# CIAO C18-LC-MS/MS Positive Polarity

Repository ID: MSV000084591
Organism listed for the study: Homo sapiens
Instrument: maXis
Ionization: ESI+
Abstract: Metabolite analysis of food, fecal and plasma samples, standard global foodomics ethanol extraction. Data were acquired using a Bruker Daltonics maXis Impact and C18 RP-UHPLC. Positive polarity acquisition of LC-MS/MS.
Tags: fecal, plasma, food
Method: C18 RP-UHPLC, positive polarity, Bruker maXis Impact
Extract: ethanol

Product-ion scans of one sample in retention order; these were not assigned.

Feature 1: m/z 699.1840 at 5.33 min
#m/z,intensidade %
73.031,11.9
80.057,13.6
87.047,14.0
89.063,60.2
102.070,35.3
113.062,3.9
117.094,5.9
124.084,41.4
131.073,7.0
133.089,100.0
134.092,6.5
144.080,5.4
146.097,21.2
155.102,14.1
168.111,5.7
175.100,5.1
177.116,42.7
221.143,8.6

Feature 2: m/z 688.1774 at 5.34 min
#m/z,intensidade %
73.031,11.6
80.057,14.0
87.047,14.1
89.062,60.0
102.070,40.1
111.076,4.9
117.094,6.0
124.083,39.1
131.073,7.1
133.089,100.0
134.093,5.9
144.080,4.7
146.097,20.5
155.103,12.5
168.110,5.1
175.100,6.1
177.116,41.1
221.143,8.5

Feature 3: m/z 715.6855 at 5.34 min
#m/z,intensidade %
73.031,10.5
80.057,12.7
87.047,14.9
89.062,67.6
102.070,30.8
117.094,6.1
124.084,33.5
131.073,5.9
133.089,100.0
134.092,5.1
144.080,15.9
146.097,19.2
155.103,11.0
166.094,11.6
168.111,8.0
177.116,45.4
188.107,6.6
221.143,12.2

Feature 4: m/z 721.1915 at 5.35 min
#m/z,intensidade %
73.031,11.6
80.057,12.5
87.047,14.7
89.062,58.0
102.070,33.1
113.063,4.3
117.094,6.1
124.084,38.1
131.073,6.6
133.089,100.0
134.092,6.2
144.080,4.8
146.097,19.5
155.102,15.2
168.111,6.3
175.099,5.5
177.116,43.9
221.143,8.7

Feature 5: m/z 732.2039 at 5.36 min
#m/z,intensidade %
73.031,12.9
80.057,12.4
87.047,15.2
89.062,63.4
102.070,35.5
113.062,4.2
117.094,6.7
124.084,38.5
131.073,7.5
133.089,100.0
134.092,6.9
144.080,4.8
146.097,17.9
155.103,14.2
168.110,5.3
175.100,5.1
177.116,43.0
221.142,7.8

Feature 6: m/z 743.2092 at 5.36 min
#m/z,intensidade %
73.031,10.0
80.057,11.0
87.047,13.6
89.062,56.9
102.070,31.9
117.094,5.6
124.084,35.9
131.073,7.7
133.089,100.0
134.092,6.5
144.080,4.2
146.097,19.9
155.103,14.0
168.110,6.5
175.100,5.9
177.116,45.5
199.129,4.3
221.143,9.5

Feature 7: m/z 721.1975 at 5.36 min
#m/z,intensidade %
73.031,13.2
80.057,11.6
87.047,14.8
89.062,62.2
102.070,37.5
113.062,4.3
117.094,5.6
124.083,39.9
131.074,7.9
133.089,100.0
134.092,7.1
146.097,18.8
155.102,15.2
168.110,5.7
175.100,5.6
177.116,43.8
199.129,3.9
221.142,8.5

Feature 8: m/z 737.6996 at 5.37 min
#m/z,intensidade %
73.031,10.6
80.057,11.9
87.047,12.3
89.062,61.2
102.070,32.4
117.094,7.1
124.084,38.1
131.073,7.1
133.089,100.0
144.080,14.5
146.097,19.4
155.102,13.7
166.093,10.5
168.111,7.8
175.100,5.6
177.116,46.1
188.106,5.4
221.142,9.7

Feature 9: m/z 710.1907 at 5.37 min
#m/z,intensidade %
73.031,8.5
80.057,12.0
87.047,15.3
89.062,57.0
102.070,37.8
113.063,4.0
117.093,5.0
124.084,35.7
131.073,7.4
133.089,100.0
134.092,6.3
146.097,17.9
155.102,13.3
168.111,5.0
175.101,4.4
177.115,36.9
199.130,4.1
221.142,7.2

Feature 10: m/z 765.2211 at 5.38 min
#m/z,intensidade %
73.031,10.3
80.057,11.7
87.046,14.1
89.062,60.0
102.070,32.3
113.062,3.9
117.093,7.3
124.083,37.1
131.073,7.5
133.089,100.0
134.092,6.6
146.096,19.8
155.102,15.5
168.110,7.0
175.099,5.9
177.115,43.1
199.129,4.4
221.142,9.2

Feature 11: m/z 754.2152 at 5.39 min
#m/z,intensidade %
73.031,9.6
80.057,12.4
87.046,13.7
89.062,57.2
102.070,33.8
113.062,4.4
117.094,7.1
124.083,39.0
131.073,6.9
133.089,100.0
134.092,6.5
144.079,4.1
146.096,20.7
155.102,15.7
168.110,6.6
175.099,5.7
177.115,45.9
221.142,9.7

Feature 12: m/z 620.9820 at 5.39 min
#m/z,intensidade %
73.031,19.6
80.057,17.0
87.046,15.1
89.062,68.5
90.065,3.3
102.070,41.0
117.094,5.4
124.083,41.1
131.073,5.9
133.089,100.0
134.092,6.2
146.097,17.7
155.102,10.9
168.110,4.0
175.099,4.0
177.115,36.8
221.142,5.4
540.013,5.1

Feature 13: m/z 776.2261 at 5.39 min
#m/z,intensidade %
73.031,8.9
80.057,9.8
87.046,13.6
89.062,55.3
102.070,31.0
113.063,4.8
117.094,6.7
124.083,37.5
131.073,7.1
133.089,100.0
134.092,6.5
146.097,21.5
155.102,15.5
168.110,7.2
175.100,6.3
177.115,46.2
199.129,4.8
221.142,9.6

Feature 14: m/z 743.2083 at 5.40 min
#m/z,intensidade %
73.031,9.7
80.057,12.4
87.046,13.9
89.062,58.9
102.070,34.7
111.075,4.1
117.093,6.5
124.083,37.9
131.073,7.7
133.089,100.0
134.092,5.7
146.096,21.3
155.102,16.2
168.111,6.0
175.099,6.2
177.115,45.9
199.128,4.9
221.141,7.9

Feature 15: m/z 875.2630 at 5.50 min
#m/z,intensidade %
73.029,5.4
80.055,7.8
87.044,14.1
89.059,50.1
102.067,27.2
117.090,8.8
124.079,33.7
131.069,8.6
133.085,100.0
134.088,6.6
146.092,21.5
155.097,14.9
168.105,8.4
175.094,7.3
177.110,49.7
190.118,4.5
199.123,5.9
221.136,11.7

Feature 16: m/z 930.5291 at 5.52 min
#m/z,intensidade %
73.027,6.1
80.053,7.1
87.042,14.4
89.058,53.4
102.065,23.1
117.088,8.5
124.077,28.6
131.066,9.3
133.082,100.0
144.073,6.5
146.090,20.4
155.095,12.6
166.085,6.6
168.102,10.0
175.091,8.0
177.107,53.4
199.119,6.4
221.131,14.9

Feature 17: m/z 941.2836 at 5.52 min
#m/z,intensidade %
80.053,6.8
87.042,13.2
89.058,53.2
102.065,22.8
117.088,8.4
124.077,31.2
131.067,9.1
133.082,100.0
134.086,6.9
144.073,6.3
146.090,20.6
155.095,15.6
166.085,7.1
168.102,9.4
175.091,9.3
177.107,55.3
199.119,6.4
221.132,14.3

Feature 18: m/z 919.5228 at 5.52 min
#m/z,intensidade %
73.027,6.1
80.053,6.4
87.042,13.0
89.058,52.0
102.065,23.9
117.088,9.7
124.077,31.3
131.066,8.9
133.082,100.0
134.086,6.6
144.073,6.7
146.090,20.1
155.095,11.4
166.086,6.0
168.102,9.6
175.091,8.0
177.107,51.5
221.132,13.7

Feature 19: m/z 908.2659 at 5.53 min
#m/z,intensidade %
73.028,6.4
80.053,7.6
87.042,12.7
89.058,50.0
102.065,22.3
117.088,10.7
124.077,30.0
131.066,9.8
133.082,100.0
144.073,5.6
146.090,23.3
155.095,15.4
166.086,6.0
168.102,9.9
175.091,7.4
177.107,47.7
199.119,5.6
221.132,12.4

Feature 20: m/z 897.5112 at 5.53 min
#m/z,intensidade %
73.027,5.6
80.053,6.6
87.042,11.1
89.058,50.3
102.065,25.8
117.088,6.2
124.078,27.3
131.067,9.4
133.082,100.0
134.086,6.4
144.072,5.9
146.089,19.0
155.095,11.7
168.102,8.1
175.090,6.4
177.107,45.7
199.120,5.9
221.131,13.3

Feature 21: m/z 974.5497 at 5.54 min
#m/z,intensidade %
80.053,5.8
87.042,14.1
89.057,56.4
102.065,17.0
117.088,9.7
124.077,28.7
131.067,10.0
133.082,100.0
144.072,10.1
146.089,19.7
155.094,12.3
166.085,10.1
168.102,9.9
175.090,9.6
177.106,53.7
188.097,6.4
199.119,6.2
221.131,14.6

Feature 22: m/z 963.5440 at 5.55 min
#m/z,intensidade %
80.053,6.2
87.042,15.1
89.058,51.0
102.065,20.0
117.088,11.4
124.077,28.3
131.066,8.9
133.082,100.0
134.086,6.1
144.073,9.4
146.089,22.8
155.094,12.8
166.085,9.7
168.102,9.4
175.090,9.3
177.107,58.6
190.114,5.7
221.130,14.0

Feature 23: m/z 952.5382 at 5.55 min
#m/z,intensidade %
80.053,5.6
87.042,15.3
89.058,48.8
102.065,19.8
117.088,8.3
124.077,26.7
131.066,7.1
133.082,100.0
134.085,8.1
144.072,9.3
146.089,17.5
155.094,11.8
166.085,8.9
168.102,9.3
175.091,7.5
177.107,51.3
188.097,5.6
221.131,14.4

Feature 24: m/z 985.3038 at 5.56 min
#m/z,intensidade %
87.042,12.1
89.058,49.3
102.065,17.4
117.088,8.5
124.077,25.3
131.066,8.6
133.082,100.0
134.085,7.0
144.072,11.2
146.089,19.4
155.094,12.7
166.085,11.5
168.102,9.9
175.091,9.4
177.107,55.8
188.097,7.8
210.109,5.9
221.131,17.5

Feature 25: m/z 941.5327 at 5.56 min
#m/z,intensidade %
73.027,6.4
80.053,6.3
87.042,13.2
89.058,48.4
102.065,24.3
113.056,6.1
117.088,9.1
124.077,28.5
131.066,9.5
133.082,100.0
144.073,8.8
146.090,21.2
155.094,13.3
166.085,8.4
168.101,8.9
175.089,7.1
177.107,48.1
221.131,13.1

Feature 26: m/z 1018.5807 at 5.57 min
#m/z,intensidade %
87.043,12.4
89.058,53.1
102.066,16.2
117.089,10.7
124.078,18.4
131.068,9.5
133.083,100.0
134.087,6.4
144.074,13.8
146.091,17.3
155.096,10.8
166.086,15.0
168.103,9.5
175.092,9.2
177.108,52.5
188.099,9.0
210.111,6.5
221.133,15.4

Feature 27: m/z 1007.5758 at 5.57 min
#m/z,intensidade %
87.043,10.9
89.058,49.9
102.065,14.1
117.088,9.6
124.078,21.5
131.067,9.4
133.083,100.0
134.087,6.0
144.074,17.9
146.091,17.7
155.096,12.4
166.087,17.4
168.103,8.6
175.092,9.7
177.108,53.4
188.099,9.7
210.112,7.9
221.132,18.3

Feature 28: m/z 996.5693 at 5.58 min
#m/z,intensidade %
87.043,13.8
89.058,46.5
102.066,15.7
117.089,10.5
124.078,21.6
131.067,8.7
133.083,100.0
134.087,7.0
144.074,11.4
146.090,16.3
155.096,11.9
166.087,13.8
168.103,12.0
175.092,8.8
177.108,59.0
188.099,8.1
210.111,7.4
221.134,14.2

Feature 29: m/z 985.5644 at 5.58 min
#m/z,intensidade %
87.043,12.2
89.058,50.5
102.066,22.4
117.089,10.4
124.078,27.6
131.068,10.2
133.083,100.0
144.074,13.5
146.091,15.5
155.096,13.5
159.098,6.4
166.087,13.1
168.103,14.5
175.092,9.5
177.108,56.5
190.116,6.2
199.121,7.3
221.133,16.5

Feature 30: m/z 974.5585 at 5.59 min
#m/z,intensidade %
73.028,7.7
87.043,14.9
89.058,57.3
102.066,19.5
113.057,8.0
117.089,12.6
124.078,22.4
131.068,11.5
133.083,100.0
144.074,16.9
146.091,18.6
155.094,11.8
166.086,17.3
168.103,8.7
175.092,11.3
177.109,67.3
199.122,7.9
221.132,16.9

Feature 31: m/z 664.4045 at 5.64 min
#m/z,intensidade %
73.031,17.1
80.057,17.8
87.047,14.6
89.062,64.0
102.070,38.8
117.094,6.5
124.083,40.5
131.071,5.6
133.089,100.0
134.093,7.9
144.081,16.2
146.096,19.8
155.102,8.9
166.093,12.2
168.110,7.3
177.115,47.7
188.106,9.5
221.143,9.7

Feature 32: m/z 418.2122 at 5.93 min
#m/z,intensidade %
99.045,3.3
123.040,3.4
123.081,3.3
130.066,100.0
131.069,14.2
134.061,4.1
139.007,4.0
229.134,33.0
230.140,3.8
235.093,3.6
271.143,4.5
273.159,4.0
285.125,3.8
289.154,71.3
290.159,8.9
301.155,41.3
302.159,7.4
418.214,3.4

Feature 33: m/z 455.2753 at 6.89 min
#m/z,intensidade %
83.087,7.2
98.985,43.0
123.042,15.1
123.082,10.3
137.059,5.3
137.099,5.1
155.012,100.0
156.015,5.0
165.090,6.1
169.090,4.8
173.020,6.9
181.084,8.9
193.085,8.1
209.081,12.4
223.096,4.6
255.126,4.7
267.126,4.8
313.276,16.1

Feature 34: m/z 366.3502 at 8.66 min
#m/z,intensidade %
121.063,4.7
123.043,4.6
123.081,6.9
123.118,4.2
137.132,3.9
181.087,4.1
191.069,4.7
193.084,3.6
209.079,5.2
223.096,4.9
237.110,3.3
282.313,3.8
296.332,100.0
297.336,21.6
307.153,5.5
338.352,4.7
364.336,19.3
366.348,81.9

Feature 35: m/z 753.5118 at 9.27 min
#m/z,intensidade %
123.043,9.7
137.058,5.2
181.084,6.0
195.098,5.4
197.081,5.6
209.081,5.5
309.223,23.9
325.201,5.9
327.233,26.1
328.239,8.8
329.157,5.3
343.211,100.0
344.213,22.0
345.215,5.5
357.279,53.6
358.283,13.4
361.221,46.7
362.224,9.3

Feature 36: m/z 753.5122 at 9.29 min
#m/z,intensidade %
113.060,8.9
123.043,17.5
137.059,13.7
179.106,9.3
181.083,11.4
195.102,10.4
197.081,10.7
255.121,16.1
267.123,9.4
309.222,21.2
327.234,26.5
329.158,10.8
343.210,100.0
344.212,28.3
357.281,42.3
361.221,41.5
362.224,10.5
385.186,8.9

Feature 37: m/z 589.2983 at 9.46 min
#m/z,intensidade %
123.043,5.2
123.081,3.2
137.058,4.8
181.084,3.1
197.080,4.4
209.079,3.2
255.121,3.7
288.149,3.7
299.141,10.6
301.156,100.0
302.158,20.6
329.159,9.2
341.157,3.1
587.459,4.9

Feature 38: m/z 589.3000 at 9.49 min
#m/z,intensidade %
123.042,12.0
123.082,8.1
137.059,7.5
181.086,11.8
183.064,5.7
195.101,7.9
197.080,9.7
209.079,5.6
223.094,4.4
237.111,5.2
255.123,11.5
299.139,6.4
301.155,100.0
302.160,20.7
329.158,14.8
343.173,4.6
558.022,5.3
587.466,10.3

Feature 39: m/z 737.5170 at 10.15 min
#m/z,intensidade %
123.043,4.2
181.085,3.5
197.079,3.1
209.081,3.6
255.121,4.7
309.223,21.8
310.227,6.2
325.201,3.6
327.233,25.9
328.237,5.6
343.211,100.0
344.213,23.7
345.211,7.0
361.221,34.0
362.224,7.3

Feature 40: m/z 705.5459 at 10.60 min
#m/z,intensidade %
109.103,5.4
123.042,7.7
123.081,8.8
135.119,4.5
137.058,5.3
193.085,4.8
193.126,4.8
197.079,6.1
233.157,4.7
247.172,5.7
255.121,6.8
311.238,17.4
312.243,6.0
329.158,11.9
329.249,100.0
330.253,23.6
387.197,9.2
399.198,5.1

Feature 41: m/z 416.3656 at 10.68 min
#m/z,intensidade %
122.074,5.4
123.081,5.5
150.069,38.8
151.076,100.0
152.082,13.9
163.076,4.3
177.092,7.1
191.108,26.7
205.123,3.0
416.366,36.7

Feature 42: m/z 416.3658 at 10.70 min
#m/z,intensidade %
122.074,3.8
123.081,4.6
150.069,34.7
151.076,100.0
152.081,15.0
163.077,3.1
177.092,6.5
191.108,25.0
192.111,3.7
416.366,27.6

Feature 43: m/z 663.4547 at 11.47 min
#m/z,intensidade %
123.082,3.2
124.088,3.7
329.158,3.3
383.144,5.0
439.207,29.5
440.208,8.2
495.267,100.0
496.271,25.2
497.272,6.2
551.329,63.7
552.332,26.8
553.334,4.5
607.390,38.7
608.393,11.6
663.452,15.3

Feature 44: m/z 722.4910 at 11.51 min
#m/z,intensidade %
439.205,16.0
440.209,5.9
495.267,89.1
496.271,27.9
497.274,4.7
551.329,100.0
552.333,36.8
553.336,7.0
607.391,96.2
608.396,35.8
609.400,8.1
663.454,62.3
664.457,27.8
665.458,6.4
685.438,11.6

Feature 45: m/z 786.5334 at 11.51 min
#m/z,intensidade %
122.097,3.3
124.088,100.0
125.091,8.4
439.209,4.3
495.268,28.1
496.270,9.9
551.329,40.5
552.331,18.6
553.338,3.2
607.391,51.1
608.395,18.9
609.401,4.7
663.453,37.7
664.456,19.3
665.461,5.2

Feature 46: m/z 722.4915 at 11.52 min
#m/z,intensidade %
439.206,19.2
440.210,5.5
495.268,99.1
496.271,31.7
497.273,5.3
551.330,100.0
552.333,39.4
553.335,7.0
607.392,86.1
608.395,35.7
609.398,7.5
663.454,54.9
664.457,25.2
665.458,6.6
685.436,12.1
686.442,3.1

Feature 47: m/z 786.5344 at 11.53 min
#m/z,intensidade %
122.097,4.2
124.088,100.0
125.091,7.2
439.204,5.9
495.268,31.7
496.272,11.4
551.329,43.1
552.332,14.4
553.339,3.5
607.391,52.2
608.396,20.8
609.395,5.0
663.454,44.1
664.457,17.0
665.456,4.3

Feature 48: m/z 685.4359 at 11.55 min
#m/z,intensidade %
123.043,1.1
123.083,0.9
124.088,0.7
181.085,1.3
193.083,0.8
197.080,0.9
209.079,0.9
223.092,0.8
237.110,0.7
255.121,1.3
329.159,1.8
367.177,0.7
369.184,1.0
381.189,0.8
387.202,0.9
665.454,0.7
683.594,1.3
685.436,100.0

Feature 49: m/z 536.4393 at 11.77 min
#m/z,intensidade %
119.087,3.8
133.102,3.3
145.103,5.0
157.103,4.7
281.296,16.4
282.281,100.0
283.284,17.4
299.307,20.0
300.311,3.3

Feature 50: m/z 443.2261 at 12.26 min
#m/z,intensidade %
121.062,32.4
123.043,100.0
137.059,26.5
177.090,20.1
179.071,21.2
179.105,20.8
181.085,75.4
183.064,46.6
195.102,26.2
197.079,53.7
209.081,28.9
223.096,28.8
237.111,38.2
237.147,27.3
255.123,69.7
311.150,25.4
313.161,26.1
443.229,25.7

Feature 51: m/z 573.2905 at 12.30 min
#m/z,intensidade %
123.044,54.8
137.057,32.9
181.085,64.8
183.064,46.0
195.099,41.7
197.080,59.1
209.080,44.6
223.095,22.0
237.112,35.6
239.091,25.6
253.139,28.1
255.122,69.2
269.136,23.3
295.153,22.8
311.150,23.8
313.164,34.1
329.158,100.0
573.295,27.2

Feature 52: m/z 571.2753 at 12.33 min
#m/z,intensidade %
123.043,100.0
137.059,39.9
179.068,31.4
181.085,85.5
183.064,30.9
195.100,48.5
197.080,67.8
209.080,74.3
237.111,56.2
251.128,36.8
255.122,86.9
267.122,43.9
309.134,42.9
311.148,29.5
313.165,40.8
325.159,30.0
329.159,88.0
569.296,29.6

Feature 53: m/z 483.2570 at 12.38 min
#m/z,intensidade %
121.063,28.1
123.043,100.0
123.083,24.9
124.089,33.6
137.057,24.9
181.087,63.0
193.085,37.2
195.100,74.9
209.079,47.9
223.094,41.4
235.133,37.6
237.109,56.2
251.126,26.4
277.144,34.9
295.155,26.0
481.241,29.8
481.278,27.3
483.255,35.6

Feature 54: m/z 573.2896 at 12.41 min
#m/z,intensidade %
123.043,98.1
137.058,55.7
181.085,48.9
183.064,28.2
193.084,28.8
195.101,32.2
197.079,53.5
209.081,32.6
223.095,39.5
237.111,29.6
253.105,26.6
253.143,27.7
255.121,72.2
267.120,28.5
311.148,33.4
313.165,31.3
329.157,100.0
573.290,31.1

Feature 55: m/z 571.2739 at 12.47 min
#m/z,intensidade %
123.043,100.0
137.059,41.8
179.070,24.0
181.086,57.0
183.065,33.4
193.084,23.8
195.100,41.7
197.080,59.2
209.079,34.5
223.095,54.0
237.113,40.7
251.127,24.1
255.121,55.0
267.120,35.1
269.138,21.9
313.163,52.4
325.167,25.3
329.159,73.3

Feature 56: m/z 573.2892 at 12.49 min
#m/z,intensidade %
123.042,73.1
137.058,50.0
181.084,71.9
183.064,34.2
193.085,34.7
195.102,55.1
197.081,68.2
209.080,45.0
223.094,39.3
237.112,61.1
255.121,80.6
295.152,46.0
311.150,34.7
313.162,42.3
329.160,100.0
571.311,33.9
571.498,36.1
573.288,46.9

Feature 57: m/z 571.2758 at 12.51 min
#m/z,intensidade %
123.043,100.0
137.058,49.3
177.090,36.4
181.085,81.2
193.084,38.7
195.100,32.0
197.080,54.3
209.080,54.6
223.095,28.0
237.110,37.5
251.128,27.4
253.107,45.3
255.124,51.6
267.122,38.2
313.164,42.3
325.164,30.9
329.161,58.9
569.296,28.3

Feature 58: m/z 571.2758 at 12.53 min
#m/z,intensidade %
123.043,100.0
137.058,45.0
181.085,62.7
193.085,35.4
195.100,31.5
197.080,47.5
209.080,40.4
223.096,26.3
237.112,42.6
251.123,28.6
255.123,58.9
267.122,32.8
295.155,27.0
311.150,45.9
313.164,49.4
325.163,26.3
329.159,80.4
569.302,28.6

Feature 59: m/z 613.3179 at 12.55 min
#m/z,intensidade %
123.043,85.4
137.058,36.1
181.085,67.3
193.085,36.5
195.101,30.5
197.079,57.3
209.079,49.0
223.097,32.5
237.110,61.9
253.106,29.3
255.121,56.7
309.136,31.9
311.146,36.6
313.164,68.9
323.147,31.0
325.163,30.0
329.160,100.0
611.311,29.1

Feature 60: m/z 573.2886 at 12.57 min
#m/z,intensidade %
123.044,93.4
137.059,42.8
181.084,90.5
183.064,39.6
193.084,33.6
195.101,52.1
197.080,87.2
209.080,54.1
211.098,32.4
223.096,35.9
237.111,37.6
253.105,36.2
255.122,85.5
267.122,31.9
313.163,35.9
329.160,100.0
571.469,31.9
573.290,42.3

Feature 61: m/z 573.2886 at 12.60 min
#m/z,intensidade %
123.043,80.8
137.059,55.3
179.070,31.4
181.085,64.2
183.064,32.3
193.086,26.7
195.099,42.8
197.080,62.6
209.080,42.5
211.097,32.2
237.111,44.8
253.107,26.8
255.122,74.3
267.120,33.5
313.164,30.6
329.160,100.0
571.509,25.6
573.288,35.2

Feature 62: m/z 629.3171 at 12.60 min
#m/z,intensidade %
123.044,48.3
137.059,28.8
181.085,32.0
183.063,22.1
193.086,19.9
195.100,19.3
197.079,41.3
209.080,45.8
211.096,19.1
237.111,28.8
255.122,50.6
267.122,18.6
311.148,24.5
313.161,35.5
323.148,32.4
325.165,32.2
329.159,100.0
341.162,30.1

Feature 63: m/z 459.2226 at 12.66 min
#m/z,intensidade %
123.043,100.0
137.059,56.3
179.069,18.5
179.105,24.4
181.086,51.3
183.065,43.8
193.085,17.8
195.101,27.8
197.081,61.1
209.080,21.7
223.097,18.7
237.110,27.3
253.105,18.6
255.121,71.9
269.136,32.4
329.161,22.9
457.244,18.2
459.223,20.7

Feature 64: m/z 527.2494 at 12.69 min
#m/z,intensidade %
123.043,100.0
137.058,28.6
181.085,59.0
193.086,32.2
195.102,36.8
197.079,36.2
209.081,70.3
221.115,26.2
223.098,41.4
237.111,25.7
251.088,25.2
255.119,47.1
267.121,52.9
279.123,33.6
283.118,26.3
295.152,28.6
329.158,30.5
525.271,28.1

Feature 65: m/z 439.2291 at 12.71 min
#m/z,intensidade %
121.063,30.5
123.043,100.0
137.059,34.6
165.054,25.0
177.090,26.9
179.070,36.9
181.084,40.2
183.063,28.7
193.086,58.4
209.079,73.5
223.093,26.0
235.131,49.9
237.112,52.5
255.120,30.6
267.121,34.6
277.144,35.3
437.213,45.8
439.232,42.8

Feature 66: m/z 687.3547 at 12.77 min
#m/z,intensidade %
123.043,64.8
137.059,40.4
181.085,73.8
183.065,35.9
195.099,28.6
197.080,47.1
209.079,48.4
223.094,27.6
237.112,31.5
255.121,77.2
327.142,28.2
329.159,100.0
341.156,36.7
369.194,37.0
381.189,33.0
385.186,37.4
387.199,41.7
685.435,72.2

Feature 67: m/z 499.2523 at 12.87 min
#m/z,intensidade %
123.043,80.0
137.059,43.6
177.091,21.9
181.084,100.0
193.085,22.7
195.100,54.2
197.080,42.0
209.079,37.7
223.097,29.6
235.132,28.7
237.109,50.9
251.128,28.2
255.123,52.6
267.122,21.1
295.152,33.4
309.170,21.9
311.146,21.9
497.264,32.7

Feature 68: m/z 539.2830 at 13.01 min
#m/z,intensidade %
123.043,100.0
137.059,43.1
177.089,35.1
179.068,34.7
181.086,67.8
193.084,41.0
195.101,52.9
209.080,53.2
223.094,42.2
235.132,34.4
237.111,48.8
251.127,40.9
255.123,40.7
277.144,39.5
282.280,36.2
295.116,34.7
295.153,53.2
539.281,64.6

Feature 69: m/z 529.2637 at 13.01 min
#m/z,intensidade %
123.043,100.0
137.060,55.2
165.053,24.2
181.086,63.9
193.087,35.5
195.100,49.2
197.080,60.3
209.078,80.2
211.093,28.7
223.097,30.8
237.111,38.7
253.105,22.7
253.143,28.6
255.122,54.5
267.121,67.2
283.116,45.9
329.160,34.9
529.259,30.0

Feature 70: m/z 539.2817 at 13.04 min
#m/z,intensidade %
123.044,100.0
177.090,42.2
179.070,43.2
181.085,79.4
193.086,50.2
195.102,64.6
209.083,54.3
223.095,63.3
235.134,43.8
237.110,79.5
251.125,40.8
255.122,46.1
267.122,45.4
277.143,46.1
279.120,45.9
295.155,74.9
537.267,52.6
537.302,42.9

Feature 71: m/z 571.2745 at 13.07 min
#m/z,intensidade %
123.043,95.0
137.058,49.8
181.085,100.0
193.084,36.3
195.101,61.5
197.080,56.8
209.080,96.0
223.095,38.7
237.109,49.7
253.106,48.8
255.123,74.5
267.121,52.0
295.153,47.0
313.164,50.7
323.149,33.3
325.163,36.4
329.160,87.4
569.290,37.5

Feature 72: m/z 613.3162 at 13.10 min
#m/z,intensidade %
123.043,85.0
137.059,57.9
181.086,67.3
195.099,52.3
197.080,62.6
209.081,39.1
223.095,49.5
237.111,47.4
255.121,48.2
295.153,35.9
309.169,33.3
311.149,46.0
313.163,58.2
323.149,35.4
329.159,100.0
341.158,49.7
369.189,35.6
613.323,45.6

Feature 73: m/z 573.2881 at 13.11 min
#m/z,intensidade %
123.043,100.0
137.060,48.8
179.106,28.2
181.085,91.8
183.064,33.2
195.101,49.0
197.080,65.4
209.078,39.3
211.095,35.9
223.096,31.8
237.110,54.6
251.128,27.4
255.121,79.0
295.154,32.0
313.163,49.7
325.162,40.9
329.158,81.9
571.308,39.8

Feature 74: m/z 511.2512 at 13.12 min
#m/z,intensidade %
123.043,100.0
137.059,38.8
179.070,47.4
179.107,37.1
181.085,83.1
193.084,47.8
195.101,43.9
197.079,46.8
207.100,33.1
209.080,98.1
223.097,62.1
237.111,40.5
251.127,54.1
267.122,85.0
281.137,32.0
283.116,35.0
325.164,33.5
509.252,37.4
